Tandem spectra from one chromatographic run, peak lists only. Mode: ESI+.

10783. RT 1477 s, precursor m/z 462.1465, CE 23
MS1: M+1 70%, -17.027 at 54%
M/Z  abundance
228.9635  8022
228.1982  4590
202.0894  10000
140.1633  4211

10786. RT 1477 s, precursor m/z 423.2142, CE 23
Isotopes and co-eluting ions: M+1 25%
M/Z  abundance
389.3814  8794
377.9984  8569
327.8340  9038
188.9927  8672
106.0979  10000

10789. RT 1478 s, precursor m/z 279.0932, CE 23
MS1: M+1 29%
M/Z  abundance
279.0931  10000
255.0016  623
235.0542  552
138.0260  515
89.0136  544

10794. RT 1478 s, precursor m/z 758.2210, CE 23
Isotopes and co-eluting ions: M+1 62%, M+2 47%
M/Z  abundance
503.1068  5493
429.0886  6699
415.0369  4563
359.0284  3052
355.0694  3896
299.0615  10000
281.0506  4226
239.0955  1760
225.0430  1201
221.0846  2056

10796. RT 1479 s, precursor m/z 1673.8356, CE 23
M/Z  abundance
821.9874  3264
646.1467  3591
324.8283  3062
318.3433  3547
228.9744  6665
228.9589  10000
202.0893  6235
195.4254  3801

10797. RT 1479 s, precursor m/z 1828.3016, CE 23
M/Z  abundance
1483.3160  6826
513.5569  7002
427.2296  8115
314.0620  6724
248.5797  6978
228.9646  8018
202.0893  10000
201.0698  8174
188.8799  7007
183.4525  6714

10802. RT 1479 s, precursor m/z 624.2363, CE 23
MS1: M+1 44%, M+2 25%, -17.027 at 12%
M/Z  abundance
622.0809  2245
583.9849  2255
550.0670  2378
366.4538  2051
314.9965  2233
243.1208  2269
228.9705  10000
191.9243  2056
110.0953  2114

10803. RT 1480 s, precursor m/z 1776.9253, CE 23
M/Z  abundance
1392.2218  7070
549.2349  6494
530.8269  5933
529.4448  6475
515.3919  5479
331.8216  6436
288.7948  6187
202.0892  10000

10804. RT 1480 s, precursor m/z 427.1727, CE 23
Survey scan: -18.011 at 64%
M/Z  abundance
427.1731  10000
414.1224  2603
339.8729  2201
231.9297  2507
182.1652  2751
85.9847  2607
82.0173  2600

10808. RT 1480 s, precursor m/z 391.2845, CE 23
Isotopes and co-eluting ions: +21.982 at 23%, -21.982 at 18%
M/Z  abundance
334.8418  10000
298.7612  9878
277.3458  9214
124.9477  8628

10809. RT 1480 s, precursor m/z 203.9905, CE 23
M/Z  abundance
203.9909  10000
202.0894  3701
202.0660  3271
201.8557  1704
154.9360  1794
133.0014  1541
89.0369  1949
51.8991  1826

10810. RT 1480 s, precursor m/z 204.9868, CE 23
M/Z  abundance
204.9866  10000
186.8014  986
170.9073  1009
154.1577  1000
88.9782  2247
66.0026  1022
48.0216  1115

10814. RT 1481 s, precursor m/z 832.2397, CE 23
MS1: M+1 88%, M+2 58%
M/Z  abundance
429.0886  1444
415.0371  2070
359.0287  1708
355.0696  10000
299.0612  2754
281.0507  2281
239.0949  2134
228.9616  4377
221.0844  2080
202.0892  1744

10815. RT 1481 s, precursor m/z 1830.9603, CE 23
M/Z  abundance
734.7449  1797
647.8074  1884
629.3000  1775
370.5478  1808
286.6145  1848
228.9637  10000
202.0893  2725
174.5683  1837

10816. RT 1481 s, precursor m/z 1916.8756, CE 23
M/Z  abundance
1632.5812  8120
1434.4509  8408
1178.7295  9448
742.0156  9238
558.6752  8306
522.3447  9419
485.3581  8091
252.9207  8257
249.9114  10000
216.6409  9712

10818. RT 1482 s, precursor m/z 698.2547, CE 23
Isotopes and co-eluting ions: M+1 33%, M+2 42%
M/Z  abundance
581.2841  6157
479.8776  6807
401.1337  6138
332.3485  5625
228.9630  7393
221.0842  6626
202.0894  10000

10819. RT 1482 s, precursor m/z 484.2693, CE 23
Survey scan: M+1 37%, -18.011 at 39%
M/Z  abundance
484.2747  10000
405.3098  2238
405.0314  2361
394.3057  2384
379.3795  2944
236.0810  2233
56.0435  2296

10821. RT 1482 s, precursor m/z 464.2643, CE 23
M/Z  abundance
378.7093  4875
255.1522  5010
202.0894  10000
152.1716  5742
87.8933  5137
68.0955  4990

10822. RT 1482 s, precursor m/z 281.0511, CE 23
M/Z  abundance
281.0509  10000
170.6073  3884
147.4469  3809
88.1382  3799
85.3401  4866
64.4753  4048

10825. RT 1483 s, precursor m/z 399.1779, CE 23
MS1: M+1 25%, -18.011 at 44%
M/Z  abundance
399.1776  10000
390.3054  247
223.5097  223
172.3019  245
102.1885  246
86.6807  231
78.0644  246
71.2970  210
59.1052  238
59.1033  222

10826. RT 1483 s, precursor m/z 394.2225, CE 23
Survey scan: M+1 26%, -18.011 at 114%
M/Z  abundance
379.6928  10000
375.9471  8593
165.0502  7080
58.9508  7502
50.9716  8043

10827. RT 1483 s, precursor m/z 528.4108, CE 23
M/Z  abundance
354.8242  8447
345.1507  7686
335.2227  8560
325.9464  8398
264.1085  8540
228.9701  9902
73.0357  10000

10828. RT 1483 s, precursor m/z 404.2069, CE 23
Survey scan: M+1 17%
M/Z  abundance
360.2884  1652
221.9397  1898
202.0777  10000
147.8229  1571
124.8960  1555
62.9300  1467
57.0271  2000

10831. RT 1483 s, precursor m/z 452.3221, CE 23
M/Z  abundance
436.5200  1656
432.2162  1658
203.0821  2115
202.0779  10000
188.8334  1774
169.8572  1853
140.9018  1721
79.9510  1628
67.9312  1587

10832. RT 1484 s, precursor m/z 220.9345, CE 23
M/Z  abundance
202.0779  7053
165.0553  2009
126.1599  1492
90.9767  10000
63.9784  1580

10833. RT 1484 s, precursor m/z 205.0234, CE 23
M/Z  abundance
205.0235  10000
202.0778  5820
161.1856  952
88.9783  1354
60.0288  880

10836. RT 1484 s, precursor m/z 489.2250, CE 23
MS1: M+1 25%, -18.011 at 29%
M/Z  abundance
489.2254  10000
465.8075  458
442.2418  480
402.7952  489
381.3336  465
202.0779  2896
191.0639  483
120.8754  507
80.0261  521
59.0520  490

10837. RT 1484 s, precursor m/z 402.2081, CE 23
M/Z  abundance
302.7169  2079
230.9974  2203
228.9628  4207
202.0776  10000
134.0013  2054
128.0099  2166
92.0359  2045
88.9783  2423
71.9609  1881
59.8979  2373

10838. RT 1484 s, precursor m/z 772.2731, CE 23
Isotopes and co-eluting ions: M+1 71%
M/Z  abundance
712.8874  1815
631.5944  2379
540.9407  1802
494.4590  1844
221.0849  2544
202.0781  10000
119.8599  1665
101.8774  1689
83.9998  1691

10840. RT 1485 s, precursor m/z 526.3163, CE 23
M/Z  abundance
423.7135  1885
250.1943  1653
202.0779  10000
129.0623  1630
89.0518  1707
63.0607  1566

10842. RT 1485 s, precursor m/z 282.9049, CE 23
M/Z  abundance
248.7704  1812
202.0778  10000
86.1190  2048

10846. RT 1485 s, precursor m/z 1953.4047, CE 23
M/Z  abundance
1066.5682  2445
1004.7170  2583
912.2077  2617
661.5444  2242
523.0366  2295
354.6757  2094
202.0779  10000
172.2461  2042

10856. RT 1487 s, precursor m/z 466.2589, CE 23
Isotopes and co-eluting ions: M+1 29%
M/Z  abundance
456.7706  9868
416.7714  8477
311.6818  10000
239.1760  8501
180.0252  7344
114.8550  7783
73.0111  8887

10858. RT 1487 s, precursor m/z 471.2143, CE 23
M/Z  abundance
471.2146  10000
237.7999  1271
188.9595  1233
176.2106  1230
151.0233  1239
53.9145  1439

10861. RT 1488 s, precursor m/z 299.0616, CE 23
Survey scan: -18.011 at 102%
M/Z  abundance
299.0617  9027
225.1274  10000
183.2002  5489

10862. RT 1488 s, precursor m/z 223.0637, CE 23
M/Z  abundance
223.0638  10000
207.0301  1956
188.1421  1656
182.8943  1609
72.0643  1599

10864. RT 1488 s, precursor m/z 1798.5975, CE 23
M/Z  abundance
1673.2493  8423
1038.0955  10000
906.9924  9805
721.9966  7832
569.5451  7788
298.1422  7593
280.4787  7588
268.6501  7544
257.6849  8062
181.9420  7681

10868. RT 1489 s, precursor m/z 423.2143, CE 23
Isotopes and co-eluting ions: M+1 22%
M/Z  abundance
423.2140  10000
237.9547  583
202.0894  1044
164.7951  464
158.1089  518
100.9665  574
88.0261  468

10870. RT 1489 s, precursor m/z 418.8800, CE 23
M/Z  abundance
386.7317  5195
309.1619  5386
242.2651  5405
221.2602  4648
202.0895  10000
61.8944  5566
53.0349  4758

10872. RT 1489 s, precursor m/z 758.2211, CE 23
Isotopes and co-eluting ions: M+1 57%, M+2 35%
M/Z  abundance
503.1079  5151
429.0884  6206
415.0364  4832
359.0289  3755
355.0700  3994
299.0615  10000
281.0511  3606
239.0956  1965
225.0431  1351
221.0847  1704

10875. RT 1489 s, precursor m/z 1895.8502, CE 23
M/Z  abundance
1384.7944  2693
624.4006  2419
329.4145  2646
266.4737  2878
228.9648  10000
225.2579  2148
218.2134  2278
215.5712  2134
167.3331  2534

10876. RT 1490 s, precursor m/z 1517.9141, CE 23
M/Z  abundance
793.2330  10000
729.3219  8892
430.6558  8032
387.8302  7500
198.6708  9561
151.3037  7778

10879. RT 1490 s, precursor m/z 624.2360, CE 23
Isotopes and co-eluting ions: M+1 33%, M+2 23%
M/Z  abundance
307.1447  9810
290.2713  9878
137.8735  9858
117.9811  9629
107.0704  9995
90.8967  10000

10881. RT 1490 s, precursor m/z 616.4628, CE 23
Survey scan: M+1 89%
M/Z  abundance
456.1245  2158
254.2517  1768
228.9688  10000
201.0380  2084
183.0753  1735
168.8960  1719

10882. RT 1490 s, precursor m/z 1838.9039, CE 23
M/Z  abundance
1524.6635  7158
1321.8502  5742
1278.1165  6191
1005.4074  7246
654.1082  5991
597.6942  5928
423.0268  5728
331.2427  5757
202.0892  10000
185.1178  6069

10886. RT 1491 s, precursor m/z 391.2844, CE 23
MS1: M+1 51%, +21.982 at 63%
M/Z  abundance
228.9740  10000
228.9596  8657
173.9960  4651
113.0771  4548
99.0719  4160
98.0106  4592
93.9279  4893
90.0253  4219
88.9780  5986
57.9743  4661

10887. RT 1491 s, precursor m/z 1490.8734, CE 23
M/Z  abundance
1309.6368  2235
832.7783  2395
717.5831  2100
691.8469  2295
576.0333  2192
371.4061  2131
350.1544  2083
315.6583  2135
228.9659  10000
202.0892  4087

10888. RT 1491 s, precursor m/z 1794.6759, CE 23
M/Z  abundance
1304.0060  10000
1170.4753  9390
285.8467  7520
234.3206  6499
181.8235  7749
158.2824  8242

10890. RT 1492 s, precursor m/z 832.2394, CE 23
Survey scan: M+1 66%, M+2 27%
M/Z  abundance
429.0885  1521
415.0367  2632
359.0279  1395
355.0699  10000
299.0617  3799
281.0514  1274
239.0950  2576
221.0843  2117
202.0894  1934
116.9756  1263

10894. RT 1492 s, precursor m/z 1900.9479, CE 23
M/Z  abundance
1503.0260  5190
1027.7168  4602
366.8372  4636
283.6643  4893
202.0894  10000

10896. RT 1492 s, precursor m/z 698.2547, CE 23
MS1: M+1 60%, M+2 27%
M/Z  abundance
440.5256  5454
228.9633  5864
220.7587  6201
202.0894  10000
103.1099  4734
88.9784  7559

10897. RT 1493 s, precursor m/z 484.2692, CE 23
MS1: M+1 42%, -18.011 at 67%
M/Z  abundance
484.2755  10000
468.3599  2932
463.6953  2832
424.8125  2725
274.7006  2834
255.7403  2690
79.0902  2827
73.9219  2554
72.9665  2473

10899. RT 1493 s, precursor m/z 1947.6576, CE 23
M/Z  abundance
1682.2360  5601
1415.4650  6123
343.4659  6558
238.2224  6870
232.7589  7031
228.9654  8975
205.2445  5254
202.0894  10000
153.2779  5273

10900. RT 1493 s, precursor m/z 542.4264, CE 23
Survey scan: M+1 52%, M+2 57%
M/Z  abundance
428.2773  7695
140.3907  7974
119.6716  8159
111.5559  7827
108.7162  8188
108.1566  7842
91.7654  8101
74.7554  10000
69.3004  9092
66.1845  7632

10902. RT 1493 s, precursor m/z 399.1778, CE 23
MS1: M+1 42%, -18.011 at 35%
M/Z  abundance
399.1776  10000
302.0194  214
92.0869  268
61.9343  235

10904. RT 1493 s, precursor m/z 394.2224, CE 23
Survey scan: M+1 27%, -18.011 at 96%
M/Z  abundance
247.0613  10000
179.0088  8608
140.9366  8042
140.1601  9331
115.9941  7939
84.0091  7793

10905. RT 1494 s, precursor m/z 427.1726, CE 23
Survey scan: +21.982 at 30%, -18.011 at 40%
M/Z  abundance
427.1737  9165
291.7311  1697
228.9657  10000
117.9772  1812

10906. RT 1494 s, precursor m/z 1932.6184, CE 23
M/Z  abundance
1656.1716  6064
749.8113  4978
491.5479  5527
453.6540  5693
396.8291  5063
319.6066  5464
202.0894  10000
166.4597  4741

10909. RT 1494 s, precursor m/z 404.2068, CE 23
M/Z  abundance
293.0073  10000
282.3152  7969
228.9642  8232
200.1700  8486
88.9783  9033
60.0327  9365

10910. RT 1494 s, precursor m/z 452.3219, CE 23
M/Z  abundance
326.3195  9683
321.7663  8940
321.2774  8789
199.9169  10000
185.8231  8618
155.1892  9722
86.9128  9341

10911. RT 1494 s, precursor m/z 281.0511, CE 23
M/Z  abundance
281.0505  7842
272.0706  2673
228.9705  10000
88.9782  2893

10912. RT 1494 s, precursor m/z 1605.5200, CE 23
M/Z  abundance
1406.8468  6597
960.1030  5483
822.6610  5640
806.8212  5767
358.8793  5581
273.6479  5498
252.5409  5786
228.9659  5723
202.0894  10000
178.0882  5210

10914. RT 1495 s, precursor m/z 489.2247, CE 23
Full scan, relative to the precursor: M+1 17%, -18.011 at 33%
M/Z  abundance
489.2248  10000
453.6587  581
450.0068  613
228.9712  614
81.0869  578
79.0240  494
58.0796  501

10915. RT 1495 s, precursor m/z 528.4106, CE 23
M/Z  abundance
482.9463  3716
421.0016  3250
359.8185  3999
238.9435  3452
228.9851  3679
228.9593  10000
223.2630  3127
193.0921  3533
184.8742  3147
104.8685  3552

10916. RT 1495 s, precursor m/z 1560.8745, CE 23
M/Z  abundance
1414.2068  5078
1045.9343  4338
976.2457  6216
822.8511  4619
367.7803  4758
259.9398  4185
228.9644  5195
202.0893  10000

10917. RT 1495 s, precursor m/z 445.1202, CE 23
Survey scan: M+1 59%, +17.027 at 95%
M/Z  abundance
373.1887  5562
340.8242  5186
271.2721  5537
202.0894  10000
101.0877  5024
62.9154  4690

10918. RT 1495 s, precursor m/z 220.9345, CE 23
M/Z  abundance
202.0659  5013
199.8406  2441
176.0168  2521
121.1526  1942
90.9768  10000
88.9781  2261

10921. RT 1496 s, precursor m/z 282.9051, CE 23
M/Z  abundance
209.8506  8359
150.0641  7568
149.5465  9160
124.3295  8169
119.1041  8062
117.1854  8711
93.8531  10000
90.2582  7788
74.6023  8071

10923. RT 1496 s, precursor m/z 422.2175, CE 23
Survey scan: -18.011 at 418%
M/Z  abundance
323.2367  8931
233.8173  10000
108.9021  9204
95.0438  9854
74.0215  9463
58.9516  8438

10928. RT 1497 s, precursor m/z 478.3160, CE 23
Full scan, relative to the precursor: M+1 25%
M/Z  abundance
264.0466  5342
242.9155  4690
228.9621  9370
202.0894  10000
131.9496  4563
126.1055  4517
119.0167  4890
61.0776  4309

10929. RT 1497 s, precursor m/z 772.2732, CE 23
M/Z  abundance
769.0449  6108
383.9127  6646
369.1218  6606
202.0893  10000
145.8350  6738
80.9479  8359

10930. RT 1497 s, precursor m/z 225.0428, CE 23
M/Z  abundance
225.0429  10000
222.0511  2955
216.9552  2965
198.8166  2968
156.1718  2698
85.0435  3352

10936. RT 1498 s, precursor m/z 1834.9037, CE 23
M/Z  abundance
1333.6135  6064
439.3051  5952
384.7623  5454
364.2520  5415
269.5127  5972
233.2350  4812
204.7759  4897
202.0892  10000
195.7767  5596

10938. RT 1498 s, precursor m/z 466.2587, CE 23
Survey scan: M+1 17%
M/Z  abundance
185.8477  9510
140.8901  10000
133.0586  8977
61.0158  8729

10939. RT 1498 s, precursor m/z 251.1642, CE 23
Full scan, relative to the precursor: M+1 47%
M/Z  abundance
251.1642  10000
228.9666  2108
156.1788  1925
135.0805  5942
118.9377  1885
61.0391  1768

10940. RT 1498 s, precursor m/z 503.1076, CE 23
M/Z  abundance
503.1058  3789
415.0386  10000
399.4377  3867
299.0619  6460
281.0515  6338
245.2815  3850
230.7789  4395
210.9439  3613
167.0554  5073
58.0728  4097

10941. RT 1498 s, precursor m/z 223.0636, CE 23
M/Z  abundance
223.0636  10000
202.0895  3167
178.9707  1788
96.0870  1711
81.9918  1549

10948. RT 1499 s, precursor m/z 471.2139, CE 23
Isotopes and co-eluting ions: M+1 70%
M/Z  abundance
471.2158  10000
405.4145  1595
339.0487  2008
296.3219  1541
289.0507  1683
220.2505  1929
202.0779  6953
176.8490  1527
128.9398  1609

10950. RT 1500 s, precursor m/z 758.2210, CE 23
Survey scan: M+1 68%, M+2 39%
M/Z  abundance
503.1071  5376
429.0888  7847
415.0368  4946
359.0287  4170
355.0693  5298
299.0619  10000
281.0507  3647
239.0950  1458
225.0433  1901
202.0778  3308

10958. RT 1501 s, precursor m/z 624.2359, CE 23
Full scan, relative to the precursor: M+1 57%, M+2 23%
M/Z  abundance
326.0554  2277
202.0779  10000
196.8956  2050
173.8479  2478
133.9437  2173
113.0388  2274

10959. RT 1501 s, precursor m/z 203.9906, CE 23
M/Z  abundance
203.9908  10000
202.0778  8045
184.2151  1576
173.0126  1352
121.1536  1419
88.9783  1865
85.9174  1315
79.0880  1579
61.0911  1684
60.8923  1327

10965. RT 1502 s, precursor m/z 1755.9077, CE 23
M/Z  abundance
1655.3190  9482
1425.1945  10000
1186.7357  9849
1128.1218  9087
629.2220  8745
557.1581  8867
504.2060  9321
317.4647  8901
158.7091  9341

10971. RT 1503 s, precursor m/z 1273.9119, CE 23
M/Z  abundance
927.6329  6304
258.9446  5200
228.9709  6216
203.8281  5474
202.0892  10000
173.9094  5615

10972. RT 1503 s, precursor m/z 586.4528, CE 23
M/Z  abundance
501.8210  10000
221.9276  9585
196.3443  8921
109.6193  9736
101.2948  9746
63.2712  9985

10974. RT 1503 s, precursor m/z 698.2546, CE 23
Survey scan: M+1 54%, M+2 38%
M/Z  abundance
529.6394  6802
490.4529  7017
370.8949  6587
295.1034  7891
228.9631  10000
129.9337  6694
88.9782  6533

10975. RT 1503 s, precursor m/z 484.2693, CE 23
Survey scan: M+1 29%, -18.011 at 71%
M/Z  abundance
484.2754  10000
228.9689  4490
136.9241  2998
54.0118  3020

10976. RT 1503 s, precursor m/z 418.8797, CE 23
M/Z  abundance
417.2406  9492
399.8944  9414
352.9900  9302
274.8568  9478
205.8011  9351
143.0062  10000
72.9139  8403
54.0087  8574

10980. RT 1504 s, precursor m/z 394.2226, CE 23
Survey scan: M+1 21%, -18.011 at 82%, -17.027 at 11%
M/Z  abundance
383.2626  9229
352.4216  9141
350.3763  8701
164.0357  8574
116.8833  7739
89.1059  10000

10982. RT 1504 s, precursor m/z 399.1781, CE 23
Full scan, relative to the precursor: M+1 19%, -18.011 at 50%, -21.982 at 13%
M/Z  abundance
399.1777  10000
388.7079  214
324.2670  249
231.0578  268
203.0714  200
181.1645  216
79.0017  222

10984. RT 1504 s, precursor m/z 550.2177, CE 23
M/Z  abundance
466.4561  9727
237.3299  8389
213.3076  8755
195.4027  8428
102.8049  8770
98.4767  9365
82.5631  8345
78.6064  10000
76.1895  9648
66.6237  8545

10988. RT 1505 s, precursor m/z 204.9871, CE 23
M/Z  abundance
204.9870  10000
127.1026  1028
88.9782  2103

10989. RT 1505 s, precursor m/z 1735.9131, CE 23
M/Z  abundance
1334.9814  6548
806.3501  5835
612.3607  5674
476.2936  6919
330.5769  5884
259.7634  7017
202.0893  10000

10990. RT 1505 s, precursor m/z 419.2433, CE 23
M/Z  abundance
408.2417  5679
247.9251  6035
202.0893  10000
141.1137  6294
116.0661  5610
80.9929  5410

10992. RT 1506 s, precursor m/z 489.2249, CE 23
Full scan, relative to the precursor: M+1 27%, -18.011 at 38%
M/Z  abundance
489.2246  10000
469.3158  551
450.4973  520
417.1580  656
254.9215  577
228.9711  2054
131.0477  481
84.8938  465

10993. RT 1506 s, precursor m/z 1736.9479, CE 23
M/Z  abundance
1682.7798  9150
1158.0012  9585
891.9603  10000
448.3275  9854
292.4918  8965
176.9829  7773

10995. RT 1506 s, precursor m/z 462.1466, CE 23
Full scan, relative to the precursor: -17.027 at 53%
M/Z  abundance
282.7281  2830
232.9533  2269
228.9693  10000
202.0894  5010
59.0733  2296

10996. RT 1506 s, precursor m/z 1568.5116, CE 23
M/Z  abundance
1077.4559  7642
841.3811  8296
669.9131  9248
614.9071  10000
352.5115  7852
292.3450  7915
196.7284  7900
161.0795  9097
155.6465  8301
154.0298  8745

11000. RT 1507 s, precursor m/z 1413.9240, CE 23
M/Z  abundance
1408.6836  2793
1207.7843  2708
972.3552  2686
571.8365  2629
392.1541  2939
316.8849  2520
228.9709  10000
203.0701  2551
202.0894  4253
178.0011  2542

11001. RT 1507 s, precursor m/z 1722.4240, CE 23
M/Z  abundance
1011.6909  6465
929.8648  6064
846.9775  6138
587.5683  6558
587.2358  6919
362.9489  7363
336.3555  6299
267.5453  6357
254.9531  7061
202.0893  10000

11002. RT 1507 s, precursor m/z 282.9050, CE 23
M/Z  abundance
252.4188  8478
226.0977  10000
118.2524  8974
86.6012  8984
81.1752  9029
70.3242  9277
59.9065  9540
57.4621  9186
52.4523  8953

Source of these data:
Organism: Homo sapiens
MS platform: Thermo Orbitrap Exploris 240
Study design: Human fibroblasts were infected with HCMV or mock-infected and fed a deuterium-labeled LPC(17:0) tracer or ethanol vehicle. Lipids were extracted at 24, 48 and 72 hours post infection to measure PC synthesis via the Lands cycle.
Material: cultured fibroblast cells
Strain: HFF-hTERT fibroblasts
Treatment: HCMV infection (TB40/E-GFP)
Time: 48 hours post infection
Run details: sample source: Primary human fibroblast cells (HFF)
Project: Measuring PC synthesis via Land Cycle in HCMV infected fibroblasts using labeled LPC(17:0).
